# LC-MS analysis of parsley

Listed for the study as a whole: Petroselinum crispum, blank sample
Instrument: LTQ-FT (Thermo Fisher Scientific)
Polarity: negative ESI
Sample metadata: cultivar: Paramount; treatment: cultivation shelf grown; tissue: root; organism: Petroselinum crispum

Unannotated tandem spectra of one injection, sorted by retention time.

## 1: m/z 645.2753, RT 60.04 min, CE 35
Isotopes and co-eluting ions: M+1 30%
mz <- c(601.345)
y <- c(100.0)

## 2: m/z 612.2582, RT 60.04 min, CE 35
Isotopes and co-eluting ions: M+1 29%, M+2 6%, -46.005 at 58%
mz <- c(254.098, 272.114, 288.959, 304.181, 306.078, 307.210, 321.227, 432.203, 540.700, 568.329, 580.313, 593.810, 594.479)
y <- c(20.7, 39.1, 4.0, 68.8, 4.8, 8.9, 7.2, 4.8, 4.7, 6.6, 100.0, 4.3, 15.2)

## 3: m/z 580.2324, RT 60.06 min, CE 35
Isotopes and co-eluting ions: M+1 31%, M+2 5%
mz <- c(179.108, 210.130, 254.061, 272.178, 289.229, 304.206, 306.034, 307.135, 434.086, 451.308, 452.260, 562.254)
y <- c(17.7, 9.2, 59.4, 100.0, 5.2, 6.2, 26.4, 61.1, 11.6, 6.9, 4.6, 35.2)

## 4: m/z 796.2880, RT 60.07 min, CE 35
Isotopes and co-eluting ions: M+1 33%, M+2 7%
mz <- c(254.125, 288.167, 306.166, 323.202, 375.258, 383.267, 408.218, 417.165, 442.317, 452.281, 470.245, 486.179, 504.270, 536.235, 538.271, 667.311, 700.384, 744.314, 751.378, 752.444, 762.273, 778.265)
y <- c(8.5, 4.7, 5.0, 8.3, 25.9, 4.8, 5.2, 7.1, 10.5, 11.2, 12.4, 47.1, 100.0, 11.5, 8.9, 18.1, 6.6, 27.0, 4.9, 7.4, 31.3, 86.2)

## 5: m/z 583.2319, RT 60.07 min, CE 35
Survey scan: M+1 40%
mz <- c(224.981, 253.068, 271.025, 306.072, 565.205)
y <- c(18.4, 100.0, 24.7, 7.8, 6.5)

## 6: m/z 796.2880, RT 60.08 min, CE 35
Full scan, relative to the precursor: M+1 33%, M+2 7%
mz <- c(254.129, 288.190, 306.218, 375.222, 376.133, 442.133, 452.202, 470.199, 486.159, 487.232, 504.231, 505.345, 536.244, 538.268, 667.313, 668.341, 744.312, 745.297, 762.271, 763.480, 778.339, 779.395)
y <- c(6.6, 7.9, 5.8, 35.2, 7.7, 5.9, 11.8, 9.1, 45.9, 14.4, 100.0, 31.9, 7.9, 8.6, 14.3, 9.8, 27.0, 23.8, 31.8, 18.7, 80.5, 52.4)

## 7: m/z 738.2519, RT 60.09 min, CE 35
mz <- c(272.067, 306.173, 450.411, 465.290, 484.249, 518.296, 550.107, 562.078, 564.313, 576.394, 602.381, 614.072, 620.135, 638.328, 648.369, 676.266, 678.223, 694.386, 701.683, 702.391, 708.361, 720.211)
y <- c(10.1, 32.6, 6.6, 100.0, 10.3, 39.3, 5.5, 62.4, 36.6, 10.0, 10.0, 6.1, 28.6, 7.3, 5.4, 10.2, 4.9, 29.2, 4.9, 13.4, 11.2, 77.0)

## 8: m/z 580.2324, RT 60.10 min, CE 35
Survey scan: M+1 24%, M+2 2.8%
mz <- c(178.899, 210.167, 254.150, 272.170, 304.109, 306.066, 307.226, 434.137, 452.249, 561.633, 562.272)
y <- c(17.2, 14.3, 64.0, 100.0, 7.0, 27.9, 69.6, 9.1, 5.5, 4.9, 23.3)

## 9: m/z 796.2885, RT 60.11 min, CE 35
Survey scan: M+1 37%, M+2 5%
mz <- c(254.063, 288.206, 323.340, 375.213, 376.256, 417.327, 442.357, 452.252, 468.232, 486.166, 487.263, 504.236, 505.250, 667.207, 668.370, 701.401, 744.297, 745.256, 762.298, 763.481, 778.255, 779.364)
y <- c(7.7, 10.2, 6.6, 26.3, 10.5, 8.9, 8.9, 11.8, 7.3, 49.9, 25.2, 100.0, 33.0, 15.2, 9.3, 6.8, 26.8, 32.8, 33.8, 26.0, 81.9, 73.1)

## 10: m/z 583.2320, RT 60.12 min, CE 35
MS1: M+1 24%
mz <- c(209.107, 225.120, 253.136, 254.132, 271.101, 272.233, 306.316, 537.185, 565.196)
y <- c(4.5, 16.8, 100.0, 6.2, 25.1, 5.9, 4.7, 4.9, 8.2)

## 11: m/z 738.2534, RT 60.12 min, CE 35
mz <- c(272.062, 306.134, 465.240, 484.299, 518.340, 562.192, 564.311, 576.341, 580.305, 594.451, 620.299, 638.376, 658.329, 660.243, 676.206, 678.227, 694.182, 702.235, 720.343)
y <- c(7.7, 29.2, 42.5, 6.7, 28.8, 73.8, 46.0, 6.1, 8.9, 5.1, 12.0, 5.9, 4.1, 6.2, 14.0, 5.6, 15.5, 16.4, 100.0)

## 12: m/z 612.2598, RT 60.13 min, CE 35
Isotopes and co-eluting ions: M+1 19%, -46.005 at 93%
mz <- c(197.120, 254.209, 272.255, 304.107, 306.238, 339.331, 418.325, 500.189, 526.433, 562.166, 568.361, 580.257, 593.044, 594.221)
y <- c(5.0, 20.7, 32.4, 100.0, 4.6, 5.5, 7.0, 4.1, 5.2, 11.5, 8.2, 92.8, 8.2, 29.3)

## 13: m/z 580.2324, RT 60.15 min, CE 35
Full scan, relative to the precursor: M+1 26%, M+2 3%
mz <- c(179.080, 210.127, 254.048, 272.112, 289.090, 304.196, 306.052, 307.254, 434.206, 451.406, 452.377, 562.244)
y <- c(17.2, 12.2, 63.5, 100.0, 7.5, 7.3, 32.9, 57.2, 6.0, 9.4, 6.9, 38.0)

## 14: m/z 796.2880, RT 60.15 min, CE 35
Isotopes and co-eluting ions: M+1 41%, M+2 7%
mz <- c(254.182, 288.194, 306.119, 323.174, 341.149, 375.170, 376.270, 383.191, 452.176, 470.286, 486.211, 487.321, 504.225, 505.245, 667.356, 668.383, 744.324, 745.295, 762.282, 763.281, 778.315, 779.354)
y <- c(8.6, 8.4, 7.2, 6.6, 5.8, 37.6, 5.8, 5.6, 11.2, 7.3, 43.5, 8.6, 100.0, 20.3, 20.8, 5.8, 42.2, 17.9, 44.0, 15.2, 96.7, 44.2)

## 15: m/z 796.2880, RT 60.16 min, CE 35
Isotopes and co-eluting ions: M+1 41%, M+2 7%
mz <- c(375.136, 376.075, 377.197, 452.209, 470.253, 486.245, 487.230, 488.234, 504.223, 505.259, 506.335, 538.153, 668.385, 669.462, 744.366, 745.312, 746.387, 762.244, 763.375, 764.405, 779.257, 780.351)
y <- c(30.6, 13.8, 12.1, 7.8, 11.2, 37.2, 23.2, 11.0, 79.1, 60.6, 30.2, 17.4, 23.8, 19.5, 8.9, 37.1, 27.4, 13.4, 44.8, 33.2, 90.5, 100.0)

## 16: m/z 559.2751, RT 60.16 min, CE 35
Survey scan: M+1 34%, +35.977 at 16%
mz <- c(174.820, 298.982, 409.256, 413.451, 434.753, 441.228, 455.503, 471.021, 473.469, 475.363, 479.420, 480.942, 497.458, 499.666, 513.440, 514.841, 515.566, 523.284, 525.178, 536.887, 541.200, 541.904)
y <- c(11.4, 7.9, 13.8, 19.5, 13.1, 9.4, 7.1, 9.4, 8.3, 6.5, 20.0, 9.8, 14.5, 8.9, 100.0, 14.5, 24.5, 12.2, 6.7, 10.6, 84.5, 16.6)

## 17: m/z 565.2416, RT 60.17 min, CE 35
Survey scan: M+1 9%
mz <- c(179.013, 210.184, 235.074, 254.155, 255.163, 269.087, 270.134, 271.156, 272.072, 273.153, 291.299, 292.133, 307.196, 399.147, 417.320, 469.218, 478.733, 513.299, 521.352, 529.486, 547.378, 548.482)
y <- c(15.9, 10.7, 11.5, 57.6, 35.1, 51.4, 28.4, 19.6, 100.0, 58.3, 13.6, 18.0, 21.9, 17.2, 48.3, 38.9, 10.2, 25.7, 44.7, 11.0, 93.6, 25.4)

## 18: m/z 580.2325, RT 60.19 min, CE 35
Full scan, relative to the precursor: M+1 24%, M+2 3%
mz <- c(179.192, 180.071, 225.035, 253.110, 254.144, 255.237, 271.149, 272.070, 273.215, 288.197, 304.116, 304.991, 306.136, 307.171, 308.148, 367.141, 434.337, 452.207, 453.252, 537.433, 562.196, 563.320)
y <- c(16.7, 7.9, 10.7, 65.6, 68.2, 21.0, 11.5, 94.8, 69.8, 10.6, 11.6, 9.3, 88.3, 100.0, 42.4, 11.8, 9.8, 16.9, 6.9, 9.7, 15.6, 47.9)

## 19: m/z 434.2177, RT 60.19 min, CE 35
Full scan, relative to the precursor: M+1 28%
mz <- c(270.165, 296.320, 297.308, 316.241, 339.216, 340.368, 363.174, 371.428, 389.348, 397.360, 415.220, 416.306)
y <- c(13.3, 4.7, 5.4, 100.0, 22.7, 5.5, 4.7, 5.7, 6.4, 6.5, 27.5, 9.2)

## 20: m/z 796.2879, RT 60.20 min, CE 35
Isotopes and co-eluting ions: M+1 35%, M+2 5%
mz <- c(254.076, 306.232, 375.252, 376.222, 377.237, 452.147, 470.276, 486.176, 487.287, 504.244, 505.208, 506.224, 668.411, 669.292, 676.453, 744.306, 745.285, 746.248, 763.357, 764.401, 779.307, 780.306)
y <- c(9.7, 8.5, 27.1, 15.3, 8.4, 10.4, 7.9, 33.7, 23.3, 66.0, 47.8, 19.3, 18.8, 10.1, 7.0, 9.1, 41.9, 22.3, 41.3, 23.9, 100.0, 68.9)

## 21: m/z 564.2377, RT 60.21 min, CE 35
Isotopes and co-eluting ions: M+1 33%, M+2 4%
mz <- c(210.049, 254.187, 255.113, 269.122, 270.123, 271.301, 272.102, 273.072, 291.257, 292.298, 305.775, 307.194, 340.216, 417.348, 468.675, 469.346, 479.270, 519.073, 521.329, 529.407, 537.641, 547.357)
y <- c(16.2, 38.3, 39.0, 11.6, 13.4, 28.6, 79.4, 66.6, 23.5, 29.7, 31.2, 22.2, 10.5, 27.6, 10.2, 38.6, 11.5, 9.7, 29.4, 9.9, 13.2, 100.0)

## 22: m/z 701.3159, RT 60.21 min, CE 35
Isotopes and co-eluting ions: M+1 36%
mz <- c(303.910, 345.238, 351.413, 357.130, 392.291, 427.456, 429.526, 443.425, 489.129, 515.488, 525.151, 546.462, 571.233, 585.390, 615.090, 641.157, 653.165, 657.331, 661.980, 671.973, 678.782, 683.306)
y <- c(16.3, 13.6, 52.2, 11.7, 16.2, 11.8, 17.6, 17.9, 39.9, 26.5, 24.6, 19.5, 19.0, 25.1, 33.8, 13.6, 14.6, 100.0, 48.4, 26.6, 75.9, 75.4)

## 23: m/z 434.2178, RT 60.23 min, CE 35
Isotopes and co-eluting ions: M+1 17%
mz <- c(239.163, 270.216, 271.273, 316.181, 339.248, 340.382, 397.313, 415.276, 416.211)
y <- c(4.1, 12.0, 4.3, 100.0, 16.2, 4.6, 6.0, 34.6, 9.3)

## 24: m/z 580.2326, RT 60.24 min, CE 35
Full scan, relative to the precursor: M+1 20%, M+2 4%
mz <- c(179.050, 210.256, 211.162, 253.028, 254.160, 255.073, 272.016, 273.128, 288.228, 304.120, 305.379, 306.094, 307.164, 308.301, 367.215, 429.450, 433.940, 452.008, 453.198, 467.305, 485.525, 563.075)
y <- c(8.9, 4.6, 6.1, 41.0, 30.4, 10.7, 60.0, 29.5, 12.1, 6.8, 14.1, 100.0, 72.9, 22.9, 12.1, 5.0, 9.3, 6.5, 11.2, 6.2, 6.4, 36.6)

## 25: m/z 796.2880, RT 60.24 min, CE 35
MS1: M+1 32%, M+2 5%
mz <- c(254.121, 375.161, 376.163, 377.332, 452.225, 453.264, 470.315, 486.183, 487.185, 488.215, 504.207, 505.219, 506.303, 668.389, 669.411, 744.421, 745.330, 746.425, 763.347, 764.438, 779.334, 780.339)
y <- c(7.2, 25.4, 15.5, 7.6, 8.5, 7.0, 7.1, 25.6, 29.8, 10.2, 52.2, 47.6, 20.6, 13.3, 14.2, 8.5, 36.8, 22.5, 39.9, 20.3, 100.0, 55.3)

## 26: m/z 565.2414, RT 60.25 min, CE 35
mz <- c(179.088, 179.951, 254.139, 255.138, 269.161, 270.113, 271.159, 272.144, 273.114, 288.124, 289.251, 291.135, 292.183, 304.161, 306.128, 307.251, 433.029, 469.388, 503.254, 521.375, 545.389, 547.173)
y <- c(16.5, 11.2, 58.6, 24.5, 20.1, 19.0, 31.0, 100.0, 80.2, 14.7, 12.5, 20.0, 41.0, 15.2, 58.4, 13.9, 13.4, 28.3, 15.1, 35.2, 19.9, 65.7)

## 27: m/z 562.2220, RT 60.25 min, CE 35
mz <- c(179.037, 210.144, 254.168, 269.129, 272.099, 289.189, 358.383, 409.454, 422.091, 433.347, 440.273, 466.347, 484.311, 501.293, 516.410, 518.291, 528.276, 544.283)
y <- c(12.9, 15.0, 74.4, 34.9, 100.0, 14.4, 6.2, 8.2, 5.2, 13.9, 9.6, 10.0, 61.7, 5.9, 4.1, 40.7, 5.4, 65.1)

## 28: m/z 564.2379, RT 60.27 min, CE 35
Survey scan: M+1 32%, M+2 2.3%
mz <- c(179.053, 210.156, 254.048, 269.044, 270.138, 272.130, 291.302, 304.039, 306.176, 432.209, 435.284, 485.267, 486.319, 519.285, 520.382, 545.536, 546.254)
y <- c(11.7, 8.7, 57.1, 28.3, 20.0, 100.0, 25.7, 6.8, 25.0, 7.3, 11.1, 6.7, 7.1, 4.7, 9.6, 5.5, 18.3)

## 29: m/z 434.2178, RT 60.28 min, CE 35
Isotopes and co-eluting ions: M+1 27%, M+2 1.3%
mz <- c(270.221, 271.213, 281.269, 296.308, 316.255, 339.255, 340.366, 357.320, 363.275, 371.324, 397.353, 415.248, 416.285)
y <- c(19.9, 5.0, 4.3, 11.1, 100.0, 28.8, 7.0, 4.7, 7.4, 6.2, 9.5, 51.3, 14.5)

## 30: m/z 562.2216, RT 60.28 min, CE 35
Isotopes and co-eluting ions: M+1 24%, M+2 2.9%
mz <- c(179.070, 210.102, 254.151, 269.118, 272.096, 365.376, 431.248, 433.326, 466.344, 484.332, 510.374, 518.229, 526.261, 528.447, 544.335)
y <- c(6.7, 10.9, 47.3, 20.5, 100.0, 6.3, 5.8, 10.7, 6.4, 49.4, 9.9, 36.8, 4.1, 5.2, 50.0)
